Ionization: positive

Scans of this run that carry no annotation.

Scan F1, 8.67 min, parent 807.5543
(89.0549,1454)
(195.1239,1366)
(283.2395,1483)
(325.2618,1744)
(387.2007,1395)
(633.4683,1511)
(724.4714,1774)
(726.4780,1395)
(803.5425,3633)
(804.5464,4128)
(805.0350,1570)
(805.5644,5059)
(806.0093,2006)
(807.5487,10000)

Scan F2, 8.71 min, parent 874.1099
(267.1794,2368)
(282.1579,1169)
(307.2623,1462)
(309.2752,1930)
(822.5752,1228)
(869.5820,1696)
(870.0673,2397)
(870.5457,2251)
(871.5581,3127)
(871.6260,2690)
(872.0488,2135)
(872.4757,1666)
(872.5565,3157)
(874.1036,10000)

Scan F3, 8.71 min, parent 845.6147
(117.0887,1366)
(227.2005,1454)
(307.2653,2019)
(309.2757,3830)
(818.5384,1662)
(841.5901,2967)
(841.6983,1484)
(842.0396,2048)
(842.1013,1662)
(842.5294,3562)
(842.6497,1425)
(843.0444,2791)
(843.5866,10000)
(844.0524,4423)

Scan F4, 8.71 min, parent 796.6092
(137.1077,5035)
(227.1957,7406)
(283.2616,2877)
(311.2927,3022)
(345.1826,3884)
(714.4600,3524)
(792.5881,3453)
(793.5052,8776)
(793.5672,6617)
(794.5136,4962)
(794.5720,4819)
(794.6076,4315)
(795.0272,10000)
(796.6136,5466)

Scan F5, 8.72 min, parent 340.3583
(86.0642,1299)
(88.0659,753)
(88.0778,598)
(93.0725,1065)
(97.1058,779)
(109.1042,649)
(163.0775,857)
(191.1805,545)
(192.1850,571)
(210.0913,545)
(237.0941,598)
(269.2542,623)
(338.3363,805)
(340.3543,10000)

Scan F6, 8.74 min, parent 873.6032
(89.0616,515)
(283.2596,743)
(309.2736,572)
(311.2924,481)
(738.4932,538)
(849.0492,526)
(869.5695,2610)
(870.0744,1808)
(870.5818,2253)
(871.0781,1418)
(871.1427,526)
(871.6223,1923)
(871.9740,492)
(873.6002,10000)

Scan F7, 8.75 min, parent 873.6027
(187.1436,368)
(259.1557,368)
(283.2642,483)
(309.2763,614)
(791.0238,385)
(869.5712,1719)
(870.0753,3037)
(870.5712,2054)
(870.6383,442)
(871.0759,917)
(871.5582,1284)
(871.6233,1522)
(872.0972,401)
(873.6005,10000)

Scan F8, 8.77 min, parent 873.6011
(117.0895,556)
(307.2791,524)
(309.2798,728)
(787.0786,535)
(790.5394,610)
(792.5001,545)
(869.5729,2502)
(870.0772,1904)
(870.5945,1840)
(871.0681,684)
(871.5027,1187)
(871.6009,2449)
(872.0649,995)
(873.6009,10000)

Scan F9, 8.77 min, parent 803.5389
(307.2638,514)
(799.5260,721)
(801.4119,437)
(801.5658,10000)
(802.0280,727)

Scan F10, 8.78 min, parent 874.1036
(175.1332,383)
(233.1791,324)
(307.2636,350)
(791.5319,493)
(869.5784,701)
(870.0755,2795)
(870.5686,1226)
(871.0705,694)
(871.1386,331)
(871.5792,1459)
(872.0713,428)
(872.1229,363)
(872.5918,1887)
(874.1004,10000)

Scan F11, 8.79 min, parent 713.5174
(239.2322,513)
(283.2647,475)
(309.2735,399)
(485.2768,342)
(562.4246,351)
(709.5165,351)
(709.9786,408)
(710.4749,854)
(710.5712,351)
(710.9762,465)
(711.4777,1272)
(711.5430,912)
(711.9392,389)
(713.5154,10000)

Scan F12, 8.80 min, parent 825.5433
(101.0586,1083)
(283.2600,1119)
(307.2485,1248)
(309.2808,3962)
(321.2474,1046)
(734.0580,844)
(738.4907,1027)
(746.4861,1046)
(746.9905,972)
(821.0259,972)
(821.6094,1963)
(822.0349,1908)
(823.5463,2404)
(825.5417,10000)

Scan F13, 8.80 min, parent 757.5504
(206.1453,399)
(228.2049,432)
(263.2310,399)
(283.2567,975)
(309.2805,1020)
(345.2069,477)
(753.5615,410)
(753.6205,488)
(754.4926,898)
(754.6206,421)
(755.0110,1075)
(755.4968,964)
(755.5323,1097)
(757.5491,10000)

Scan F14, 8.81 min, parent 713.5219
(87.0471,378)
(101.0583,297)
(195.8046,305)
(283.2623,514)
(307.2629,570)
(309.2826,410)
(483.3696,442)
(710.4581,691)
(710.5236,402)
(710.9504,659)
(711.4440,859)
(711.5054,755)
(711.9565,345)
(713.5154,10000)

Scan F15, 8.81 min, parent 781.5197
(307.2693,2357)
(309.2757,5534)
(310.2812,2183)
(323.2540,918)
(485.2962,992)
(522.8779,1017)
(775.5501,943)
(777.5602,1191)
(778.5040,1291)
(778.5443,2282)
(779.4982,1984)
(779.5413,2705)
(780.0084,4639)
(781.5140,10000)

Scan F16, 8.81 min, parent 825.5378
(101.0602,1262)
(133.0865,981)
(175.1322,981)
(236.1530,1168)
(307.2598,1191)
(309.2793,1565)
(571.3593,981)
(757.4777,1262)
(821.5781,1168)
(821.8929,1355)
(822.5532,1705)
(823.0194,1940)
(823.5342,2500)
(825.5479,10000)

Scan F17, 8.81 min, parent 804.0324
(283.2642,1316)
(307.2640,2141)
(309.2792,2614)
(637.4471,825)
(716.4803,1035)
(793.4805,825)
(800.0107,1158)
(800.5248,1387)
(801.0449,1684)
(801.5658,7513)
(802.0105,2422)
(802.1733,842)
(802.4798,1071)
(804.0265,10000)

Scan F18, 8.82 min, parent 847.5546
(117.0901,1157)
(175.1346,1566)
(204.1510,1422)
(262.2042,1735)
(760.0130,2554)
(769.0065,2024)
(843.5561,1445)
(843.5905,2096)
(844.0370,1807)
(844.5663,4072)
(845.0887,1927)
(845.5106,1229)
(845.5822,5396)
(847.5605,10000)

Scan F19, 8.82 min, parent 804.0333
(117.0903,1123)
(133.1007,1208)
(307.2607,1123)
(309.2794,3030)
(311.2940,1610)
(377.2312,1187)
(800.5110,1420)
(801.0195,2204)
(801.4481,1250)
(801.5840,6547)
(802.0251,1313)
(802.0659,1758)
(802.5249,5106)
(804.0344,10000)

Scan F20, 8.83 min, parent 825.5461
(307.2650,1216)
(309.2851,758)
(323.2537,562)
(737.4958,967)
(738.5043,732)
(806.0527,588)
(821.5656,837)
(822.5333,994)
(822.6041,680)
(823.0490,1072)
(823.5239,1242)
(823.6417,693)
(824.0200,823)
(825.5464,10000)

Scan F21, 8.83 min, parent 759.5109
(149.1193,548)
(171.1403,578)
(279.2240,563)
(308.2807,533)
(309.2793,1431)
(716.2800,761)
(755.5305,700)
(755.9912,746)
(756.4982,822)
(756.5714,654)
(757.0088,944)
(757.5386,10000)
(757.9953,3030)
(759.5015,7793)

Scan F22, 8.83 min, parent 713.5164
(89.0602,692)
(115.0856,441)
(137.0563,429)
(283.2711,536)
(309.2817,1037)
(567.9136,429)
(681.5325,739)
(709.9692,763)
(710.4724,953)
(710.9688,620)
(711.4791,1216)
(711.5383,572)
(711.8123,489)
(713.5187,10000)

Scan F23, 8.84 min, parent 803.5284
(175.1331,537)
(183.1014,392)
(283.2624,367)
(307.2627,1083)
(309.2803,1792)
(311.2942,682)
(547.3602,427)
(799.5591,606)
(799.9885,495)
(800.0361,648)
(800.5176,776)
(801.5621,4463)
(802.0141,930)
(803.5345,10000)

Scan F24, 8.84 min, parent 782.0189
(133.0879,936)
(283.2664,867)
(307.2642,2633)
(309.2767,2444)
(323.2536,1178)
(484.3762,797)
(597.3864,884)
(778.5182,1524)
(779.0223,832)
(779.4912,1283)
(779.5676,1230)
(780.0044,1716)
(780.5062,3292)
(782.0155,10000)

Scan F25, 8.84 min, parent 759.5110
(79.0634,589)
(283.2581,1405)
(307.2624,2069)
(309.2780,2024)
(457.3406,604)
(755.5445,922)
(756.4509,665)
(756.5029,1238)
(756.9975,1012)
(757.0424,1057)
(757.4995,5015)
(757.5436,7974)
(758.0023,1208)
(759.5007,10000)

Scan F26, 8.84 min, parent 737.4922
(87.0384,995)
(133.0600,1075)
(204.1633,1102)
(299.0583,1210)
(307.2684,1344)
(309.2773,2473)
(483.2605,1022)
(575.9086,968)
(734.0034,1263)
(734.4713,1102)
(734.5417,1129)
(735.4750,3198)
(735.5259,2070)
(737.4944,10000)

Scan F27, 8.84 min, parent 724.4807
(81.0690,1077)
(121.1039,933)
(263.2385,1100)
(283.2769,1866)
(307.2608,1316)
(309.2810,1268)
(720.9939,1220)
(721.4559,1244)
(721.5049,3374)
(721.9813,1483)
(722.0285,1459)
(722.4771,3733)
(722.9733,1603)
(724.4854,10000)

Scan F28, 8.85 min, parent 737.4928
(144.0804,1323)
(155.0741,1376)
(195.1172,1111)
(262.2535,1111)
(269.1672,1138)
(279.2237,1164)
(283.2678,1693)
(309.2792,3333)
(701.4838,1058)
(726.0468,1085)
(734.4724,1931)
(735.4760,2856)
(735.9901,2010)
(737.4957,10000)

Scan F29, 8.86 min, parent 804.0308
(133.0871,1278)
(151.1093,738)
(187.1547,902)
(307.2669,1540)
(309.2787,2311)
(505.1136,967)
(715.4740,803)
(716.4742,836)
(724.4822,1426)
(800.4971,1147)
(801.5476,3377)
(802.0192,836)
(802.5202,4606)
(804.0310,10000)

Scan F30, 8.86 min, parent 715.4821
(121.0962,735)
(133.0914,613)
(283.2607,1436)
(307.2693,1191)
(309.2738,1121)
(344.3476,735)
(391.2645,928)
(457.2873,595)
(589.4279,613)
(712.4915,1733)
(713.4660,4692)
(713.5184,10000)
(713.9706,1943)
(715.4839,6777)

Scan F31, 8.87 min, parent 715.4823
(190.8969,665)
(283.2679,781)
(284.2637,631)
(307.2573,1628)
(309.2851,1080)
(333.2471,548)
(403.2462,532)
(632.4161,598)
(677.5115,565)
(712.4445,1179)
(712.5357,581)
(713.5162,10000)
(713.7189,631)
(715.4785,7544)

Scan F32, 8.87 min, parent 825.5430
(233.1742,898)
(279.2283,862)
(283.2654,1655)
(307.2621,1478)
(309.2772,3679)
(738.0080,1461)
(760.0036,986)
(821.5147,968)
(821.5760,986)
(822.5706,1814)
(823.0616,1426)
(823.5425,1444)
(823.5957,2095)
(825.5447,10000)

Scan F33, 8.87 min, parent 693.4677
(163.1540,943)
(215.1479,992)
(227.2027,1315)
(283.2598,2035)
(308.2742,1042)
(309.2817,3276)
(310.2815,1266)
(690.4347,1514)
(690.4772,1538)
(690.5299,1067)
(691.4038,968)
(691.4799,3772)
(691.9487,2903)
(693.4638,10000)

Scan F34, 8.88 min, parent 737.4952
(177.1120,775)
(307.2626,1447)
(309.2776,2788)
(323.2592,527)
(733.9772,1095)
(734.4578,651)
(734.5232,692)
(735.0091,919)
(735.4178,754)
(735.4713,3462)
(735.5333,826)
(735.5820,640)
(735.9865,1602)
(737.4973,10000)

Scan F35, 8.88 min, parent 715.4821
(83.0449,536)
(163.1469,576)
(249.0986,495)
(283.2576,1071)
(291.2253,482)
(307.2575,950)
(309.2749,1445)
(407.1615,455)
(712.4626,844)
(712.5580,468)
(712.9709,576)
(713.4611,2222)
(713.5179,3306)
(715.4764,10000)

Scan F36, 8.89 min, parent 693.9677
(285.2510,1172)
(307.2729,1966)
(309.2758,2380)
(311.2964,1724)
(355.2238,1172)
(561.3475,1207)
(608.4283,1172)
(690.9757,2862)
(691.4434,5036)
(691.5010,3829)
(691.9483,2552)
(692.4022,1449)
(692.4607,9796)
(693.9703,10000)

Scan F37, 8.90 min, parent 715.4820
(307.2639,1440)
(309.2855,1077)
(310.2827,952)
(412.3699,510)
(437.3155,499)
(444.7724,385)
(452.3789,385)
(503.3358,499)
(704.0981,442)
(712.5058,907)
(713.4260,465)
(713.5124,3901)
(713.9808,555)
(715.4769,10000)

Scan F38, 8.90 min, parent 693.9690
(133.0880,1905)
(263.2069,2096)
(307.2675,2715)
(309.2799,3573)
(310.2801,1809)
(433.3631,1905)
(442.3231,1905)
(690.4612,3999)
(690.4985,3573)
(690.9548,4237)
(691.4783,7097)
(691.9691,3999)
(692.4545,6665)
(693.9650,10000)

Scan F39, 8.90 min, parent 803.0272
(309.2797,7251)
(323.2507,3555)
(715.4813,2218)
(715.9788,6408)
(716.9557,1831)
(799.5245,4261)
(799.5756,2851)
(799.6104,3168)
(800.0326,2535)
(800.5115,2781)
(800.5647,2641)
(800.6145,1654)
(801.0513,3378)
(803.0231,10000)

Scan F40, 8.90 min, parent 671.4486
(133.0876,1639)
(218.1029,997)
(225.0548,1061)
(283.2578,2283)
(307.2634,2025)
(391.2449,2347)
(395.3080,1190)
(593.7462,1222)
(635.3788,1158)
(668.4451,1350)
(668.9449,1865)
(669.4396,4116)
(669.4882,8330)
(671.4507,10000)

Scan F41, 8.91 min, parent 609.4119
(87.0426,968)
(108.0919,760)
(175.1322,1037)
(187.0995,645)
(200.0873,668)
(235.8323,784)
(279.1404,737)
(339.3295,760)
(563.3716,829)
(606.3830,829)
(606.4778,784)
(607.3931,3064)
(607.4542,2120)
(609.4180,10000)

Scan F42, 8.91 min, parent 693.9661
(118.9735,1046)
(177.1605,1015)
(229.1492,1046)
(307.2641,2523)
(309.2719,2799)
(310.2853,1015)
(353.2685,1015)
(433.2393,1015)
(444.2734,1015)
(689.9512,1200)
(690.4844,1816)
(691.4459,3322)
(691.5069,1723)
(693.9613,10000)

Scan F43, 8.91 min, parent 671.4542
(83.0852,1688)
(108.0878,994)
(225.1538,1126)
(307.2563,2318)
(309.2786,2119)
(311.3505,1060)
(373.1948,1093)
(391.1986,1192)
(653.9362,1192)
(656.4317,1622)
(669.3367,1060)
(669.4785,6392)
(669.9355,1490)
(671.4498,10000)

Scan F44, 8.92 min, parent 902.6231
(87.0430,1331)
(309.2767,630)
(311.3141,630)
(824.5507,770)
(845.5212,686)
(898.5889,1793)
(898.8867,812)
(899.5493,869)
(899.6219,2661)
(900.1499,1541)
(900.6517,1666)
(900.8900,658)
(901.0731,1471)
(902.6249,10000)

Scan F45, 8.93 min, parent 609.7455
(99.0453,874)
(213.1531,758)
(233.1673,1108)
(247.8246,1108)
(267.1609,787)
(273.1932,1166)
(290.1569,758)
(497.3549,845)
(507.2727,1166)
(601.2107,816)
(606.3954,1662)
(607.4196,2856)
(607.5217,1807)
(609.7473,10000)

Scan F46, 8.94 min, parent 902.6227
(309.2820,540)
(310.2834,452)
(311.2982,594)
(734.4561,434)
(817.5182,576)
(870.0579,487)
(898.5759,567)
(898.6901,487)
(899.5976,1594)
(900.1277,709)
(900.5967,1019)
(900.6487,1019)
(901.1080,1125)
(902.6227,10000)

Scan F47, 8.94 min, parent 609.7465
(89.0603,927)
(117.0965,683)
(177.1638,1024)
(189.1622,1390)
(234.1972,732)
(253.0204,707)
(329.2185,659)
(452.7995,732)
(488.0732,707)
(492.8611,707)
(524.3460,853)
(607.3892,781)
(607.4468,1146)
(609.7476,10000)

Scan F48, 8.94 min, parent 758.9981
(223.0952,1660)
(249.1909,1697)
(309.2805,5129)
(323.2591,2066)
(420.3870,1697)
(754.9899,2028)
(755.5049,2840)
(755.5528,2434)
(756.5057,2398)
(756.9823,2693)
(757.1407,1881)
(757.3616,1845)
(757.4574,1660)
(758.9981,10000)

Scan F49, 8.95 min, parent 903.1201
(825.0357,463)
(898.6032,536)
(899.0638,599)
(899.5852,1234)
(899.6418,907)
(900.0961,1189)
(900.1289,971)
(900.5576,563)
(900.6332,1253)
(901.0743,699)
(901.2715,508)
(901.5227,563)
(901.6199,3485)
(903.1254,10000)

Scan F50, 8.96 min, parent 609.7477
(81.0265,602)
(133.0879,648)
(211.0920,602)
(233.1658,810)
(276.2679,648)
(305.8640,764)
(489.3135,740)
(496.3397,740)
(557.6800,740)
(606.9108,810)
(607.3984,2013)
(607.4390,1597)
(607.5128,1018)
(609.7462,10000)

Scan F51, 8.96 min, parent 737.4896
(121.0989,503)
(177.1190,428)
(283.2605,629)
(307.2570,742)
(309.2753,2817)
(323.2584,554)
(485.2967,566)
(652.3954,453)
(716.8094,415)
(734.4302,528)
(734.5698,453)
(735.1678,541)
(735.5137,1359)
(737.4954,10000)

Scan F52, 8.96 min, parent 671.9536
(89.0611,1335)
(99.1101,938)
(273.1841,1250)
(309.2729,3607)
(389.2180,1960)
(401.2322,1364)
(580.1134,1051)
(635.9441,966)
(668.4382,1051)
(669.4938,3722)
(669.9566,852)
(670.3691,1193)
(670.4495,3808)
(671.9565,10000)

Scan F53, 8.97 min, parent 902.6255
(117.0866,479)
(736.4957,544)
(737.4937,333)
(817.0618,414)
(823.0413,292)
(898.5547,438)
(898.6188,487)
(899.0770,300)
(899.5789,560)
(899.6454,714)
(900.3065,292)
(900.5946,698)
(901.0778,430)
(902.6240,10000)

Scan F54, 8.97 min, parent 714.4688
(167.0610,634)
(307.2696,654)
(309.2783,3049)
(350.3391,654)
(429.2582,693)
(438.2976,693)
(667.4505,732)
(706.1825,654)
(711.4258,673)
(711.5301,792)
(711.5809,891)
(711.6711,693)
(712.4551,1010)
(714.4788,10000)

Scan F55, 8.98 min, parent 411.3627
(81.0699,561)
(125.1335,701)
(129.0690,818)
(137.1314,584)
(149.1416,724)
(159.1125,724)
(181.0792,537)
(189.1643,701)
(198.1442,561)
(216.1771,561)
(305.9838,1052)
(350.2702,561)
(369.0443,561)
(411.3641,10000)

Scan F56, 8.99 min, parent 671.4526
(85.0911,840)
(95.0837,1301)
(163.1531,894)
(235.1327,975)
(280.2460,867)
(283.2603,922)
(309.2726,1708)
(323.2671,1544)
(335.1877,786)
(420.2476,1193)
(482.8820,840)
(669.4948,2683)
(669.9247,922)
(671.4510,10000)

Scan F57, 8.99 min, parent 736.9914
(108.0847,669)
(191.1469,719)
(307.2543,1053)
(309.2799,1689)
(310.2841,703)
(691.9470,719)
(696.9473,719)
(718.7138,886)
(733.5083,820)
(733.5526,1137)
(734.4781,803)
(734.5047,886)
(735.4855,1472)
(736.9861,10000)

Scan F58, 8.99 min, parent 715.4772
(283.2618,986)
(307.2628,817)
(309.2806,1676)
(310.2794,591)
(323.2668,606)
(325.2687,1141)
(659.4185,563)
(712.4915,1394)
(712.9615,789)
(712.9985,845)
(713.4603,1295)
(713.5307,1478)
(713.9519,676)
(715.4774,10000)

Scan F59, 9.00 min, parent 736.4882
(101.0609,619)
(133.0863,518)
(177.1096,506)
(307.2705,596)
(323.2533,484)
(732.4937,709)
(732.9672,562)
(733.4722,855)
(733.5624,1428)
(734.0023,978)
(734.4913,878)
(734.5168,1057)
(734.5711,619)
(736.4846,10000)

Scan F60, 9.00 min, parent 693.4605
(107.0850,453)
(179.1844,480)
(214.1389,576)
(265.2471,466)
(301.2294,617)
(307.2654,1166)
(309.2783,562)
(333.1964,604)
(674.4810,535)
(690.4839,1002)
(691.3378,480)
(691.5002,1235)
(691.9521,782)
(693.4681,10000)

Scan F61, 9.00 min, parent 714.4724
(277.1875,1011)
(279.2302,1090)
(307.2652,1729)
(309.2766,4122)
(323.2567,1889)
(326.3084,1090)
(389.2283,1037)
(401.2269,1570)
(695.4818,1489)
(710.5612,2128)
(711.5047,1436)
(711.5613,1729)
(712.4692,1304)
(714.4697,10000)

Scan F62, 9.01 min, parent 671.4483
(107.0793,637)
(188.1400,620)
(283.2760,553)
(307.2593,921)
(307.2907,586)
(308.2684,737)
(309.2809,620)
(538.3780,519)
(547.8405,503)
(612.4756,503)
(655.5430,536)
(658.3893,503)
(669.5035,1072)
(671.4530,10000)

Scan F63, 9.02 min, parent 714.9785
(170.0874,982)
(193.1163,1041)
(233.1945,952)
(309.2785,1934)
(323.2497,922)
(324.2583,922)
(438.2843,1399)
(443.2784,1815)
(668.4680,1012)
(711.4785,1041)
(711.5438,1190)
(712.4733,2648)
(712.9785,1309)
(714.9703,10000)

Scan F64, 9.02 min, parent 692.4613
(89.0660,878)
(133.0847,1129)
(185.1576,1003)
(214.7635,1630)
(243.1593,941)
(309.2876,1097)
(323.2640,1222)
(348.7778,1160)
(459.3431,1003)
(575.3941,1065)
(689.4714,4231)
(690.4652,1723)
(690.5027,2320)
(692.4600,10000)

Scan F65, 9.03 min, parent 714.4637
(272.1926,895)
(309.2835,1635)
(310.2861,1532)
(323.2656,912)
(703.4813,809)
(710.5472,981)
(711.1593,706)
(711.4944,1171)
(711.5359,1428)
(711.9821,740)
(712.4703,775)
(712.5469,792)
(712.5876,775)
(714.4725,10000)

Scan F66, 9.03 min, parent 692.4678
(161.0925,1014)
(307.2608,2082)
(309.2839,1506)
(323.2528,1150)
(393.2460,958)
(460.5327,931)
(633.4666,958)
(673.9512,986)
(689.8326,1068)
(689.9797,1780)
(690.4076,1096)
(690.4852,1698)
(690.8130,1014)
(692.4581,10000)

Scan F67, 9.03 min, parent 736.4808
(133.0839,2040)
(228.2568,1316)
(283.2696,1448)
(284.8114,1514)
(312.3006,1151)
(338.3539,1118)
(411.1385,1316)
(572.4371,1086)
(577.9046,1415)
(733.5131,1184)
(734.0037,2007)
(734.5164,1908)
(734.9093,1118)
(736.4802,10000)

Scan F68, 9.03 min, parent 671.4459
(141.1671,2846)
(206.1379,2683)
(309.2795,10000)
(323.2579,5530)
(325.2599,3822)
(402.2389,4474)
(403.3360,2765)
(553.2508,3415)
(561.9937,2683)
(668.4703,2683)
(669.4175,2927)
(669.4813,6505)
(669.5413,3903)
(669.9393,3171)

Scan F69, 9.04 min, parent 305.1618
(113.0629,1572)
(133.9772,1572)
(140.9830,1928)
(145.1002,1499)
(167.9923,1857)
(190.9027,1214)
(194.1136,2428)
(208.9142,1143)
(214.1339,2071)
(223.0955,1643)
(262.8949,1143)
(303.1427,10000)
(303.2039,1928)

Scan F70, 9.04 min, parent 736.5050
(155.1059,3517)
(217.1067,3334)
(283.2633,3797)
(284.2557,3054)
(323.2696,3149)
(327.1849,3703)
(335.1319,2963)
(411.3435,3611)
(443.7801,3149)
(732.4749,3426)
(733.4778,4166)
(733.5168,10000)
(734.4935,4260)
(734.9817,3240)

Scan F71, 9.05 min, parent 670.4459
(99.1199,2319)
(111.1175,2053)
(113.0709,1855)
(131.0779,1855)
(189.0104,2119)
(196.1350,1987)
(315.2344,2385)
(391.3587,2319)
(580.3881,2185)
(651.4796,2053)
(667.4536,4837)
(668.4170,3710)
(668.4595,3114)
(670.4476,10000)

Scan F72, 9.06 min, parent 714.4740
(117.0903,835)
(309.2778,1285)
(323.2578,664)
(569.3570,750)
(682.4839,750)
(710.5537,771)
(710.8032,900)
(711.4586,1049)
(711.5378,1242)
(711.5895,1049)
(711.7831,1328)
(711.9694,1242)
(712.4929,1199)
(714.4752,10000)

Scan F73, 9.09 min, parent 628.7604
(97.1018,790)
(111.0785,790)
(151.1568,767)
(155.0988,884)
(189.1731,767)
(247.2008,767)
(415.7604,837)
(467.3342,884)
(528.9865,790)
(561.3994,861)
(625.0425,907)
(625.4350,1256)
(626.4149,2279)
(628.7589,10000)

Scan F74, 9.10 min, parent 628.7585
(186.1019,841)
(190.9020,3389)
(213.0499,771)
(229.1475,818)
(357.2311,841)
(392.2556,841)
(584.8750,864)
(587.9550,818)
(625.0343,1613)
(625.3832,1145)
(625.4881,841)
(626.4157,3738)
(626.9215,2571)
(628.7584,10000)

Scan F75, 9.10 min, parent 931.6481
(123.0456,943)
(224.1748,968)
(816.5515,995)
(844.5402,1073)
(850.5727,968)
(899.5477,968)
(911.0050,943)
(927.6066,1518)
(928.6127,1571)
(928.6591,2199)
(929.6514,2513)
(929.9752,1073)
(930.1150,995)
(931.6436,10000)

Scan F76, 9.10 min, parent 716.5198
(141.1270,778)
(214.1500,1740)
(233.8136,916)
(299.0605,778)
(349.3070,778)
(514.8875,847)
(517.8415,961)
(712.5139,1418)
(712.9683,1716)
(713.4481,1442)
(713.5541,1053)
(713.6238,801)
(714.4661,7207)
(714.9730,10000)

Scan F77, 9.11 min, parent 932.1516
(601.4408,703)
(745.9823,625)
(847.5539,1035)
(848.0526,742)
(848.5713,1484)
(851.5614,1016)
(921.6248,1113)
(922.7675,664)
(927.6237,938)
(928.6624,938)
(929.2149,1094)
(929.6785,1602)
(930.6466,4121)
(932.1486,10000)

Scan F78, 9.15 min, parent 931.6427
(309.2757,1438)
(481.2568,547)
(644.2966,547)
(803.4608,891)
(848.5593,594)
(851.5858,672)
(852.5490,828)
(927.6682,640)
(928.6502,609)
(929.1818,1140)
(929.3114,609)
(929.6356,1688)
(929.6875,1577)
(931.6443,10000)

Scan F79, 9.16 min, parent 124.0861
(103.0526,158)
(124.0868,10000)

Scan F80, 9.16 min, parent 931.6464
(295.1247,612)
(309.2729,612)
(311.2950,787)
(847.5653,641)
(848.0597,2449)
(852.5424,627)
(928.0901,831)
(929.1312,773)
(929.5352,554)
(929.6230,1210)
(929.6876,1662)
(930.0269,598)
(930.1392,539)
(931.6437,10000)

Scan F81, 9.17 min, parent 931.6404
(215.1315,582)
(288.0851,566)
(421.3568,649)
(847.5430,549)
(848.0510,632)
(848.5876,632)
(877.0969,582)
(911.6649,632)
(928.6245,649)
(929.1653,649)
(929.2596,715)
(929.6572,2196)
(929.7150,932)
(931.6539,10000)

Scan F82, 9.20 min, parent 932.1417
(155.1831,893)
(199.1343,848)
(331.2460,848)
(477.2099,848)
(766.9696,1227)
(783.0421,1116)
(927.5845,1026)
(928.1142,982)
(928.6041,1294)
(928.6823,982)
(929.5933,1093)
(929.6739,2053)
(930.1633,1116)
(932.1410,10000)

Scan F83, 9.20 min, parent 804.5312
(115.0748,1969)
(137.1020,1812)
(283.2640,1575)
(309.2763,2245)
(471.2386,1969)
(675.0579,1732)
(800.5432,3307)
(801.0056,2441)
(801.5190,2678)
(801.5638,4135)
(802.0379,2362)
(802.5456,2441)
(802.8925,2009)
(804.5370,10000)

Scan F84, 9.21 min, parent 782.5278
(81.0319,1906)
(97.1021,1534)
(207.1309,1766)
(214.1653,1581)
(299.3031,1534)
(401.8030,1581)
(778.5555,2232)
(779.4877,1581)
(779.5596,2836)
(780.5137,4231)
(780.5463,4417)
(780.6208,2882)
(780.9959,2045)
(782.5201,10000)

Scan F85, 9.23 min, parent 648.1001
(141.1606,1140)
(157.1034,1292)
(190.0158,1064)
(196.1545,1178)
(239.1174,1064)
(447.2857,1787)
(480.2735,1102)
(509.1192,1102)
(621.4024,1102)
(628.4450,1331)
(645.4713,2662)
(646.4662,2471)
(646.5394,1369)
(648.1062,10000)

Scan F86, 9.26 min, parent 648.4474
(159.1345,789)
(218.9696,1082)
(291.1530,877)
(343.2401,1199)
(366.8456,1053)
(581.3634,907)
(641.4380,819)
(645.4690,1696)
(645.5076,1316)
(646.3812,1257)
(646.4570,1901)
(646.5352,1199)
(646.8798,965)
(648.4406,10000)

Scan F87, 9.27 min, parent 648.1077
(79.0609,607)
(137.1130,795)
(155.1017,586)
(293.2329,774)
(337.0945,586)
(340.0492,628)
(343.2528,628)
(535.3039,690)
(583.7502,1255)
(618.0636,607)
(645.2657,607)
(645.4660,2595)
(646.3857,649)
(648.1030,10000)

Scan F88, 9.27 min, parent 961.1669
(167.8607,1003)
(309.2806,1346)
(462.2989,1031)
(634.0074,1204)
(764.4976,945)
(957.6088,1031)
(957.7138,1404)
(958.5922,1175)
(958.6435,1691)
(958.7197,1346)
(959.1628,1805)
(959.2066,1232)
(959.6490,2522)
(961.1627,10000)

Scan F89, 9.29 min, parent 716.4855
(115.0734,1260)
(117.0547,1183)
(119.0581,1145)
(307.2666,3166)
(311.2942,1908)
(325.2757,1145)
(363.3136,1221)
(621.7279,1107)
(623.3265,1221)
(713.5001,1793)
(713.5468,2175)
(714.4579,2290)
(714.5027,1527)
(716.4786,10000)

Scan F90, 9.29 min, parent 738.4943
(215.1441,3237)
(307.2537,2312)
(582.3796,2428)
(655.4374,1965)
(718.5970,2023)
(724.4519,2023)
(735.0070,2139)
(735.5020,3873)
(735.5583,3237)
(736.0173,2543)
(736.5369,2890)
(736.5906,2023)
(736.9792,2139)
(738.4996,10000)

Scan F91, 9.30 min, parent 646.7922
(152.9939,7951)
(186.1235,8715)
(209.0750,7951)
(218.1022,8715)
(231.1321,6924)
(233.1149,9229)
(283.2546,8715)
(307.1497,7951)
(345.2385,7437)
(562.3411,8465)
(625.5324,7181)
(643.1142,7951)
(644.4464,10000)
(644.9471,8972)
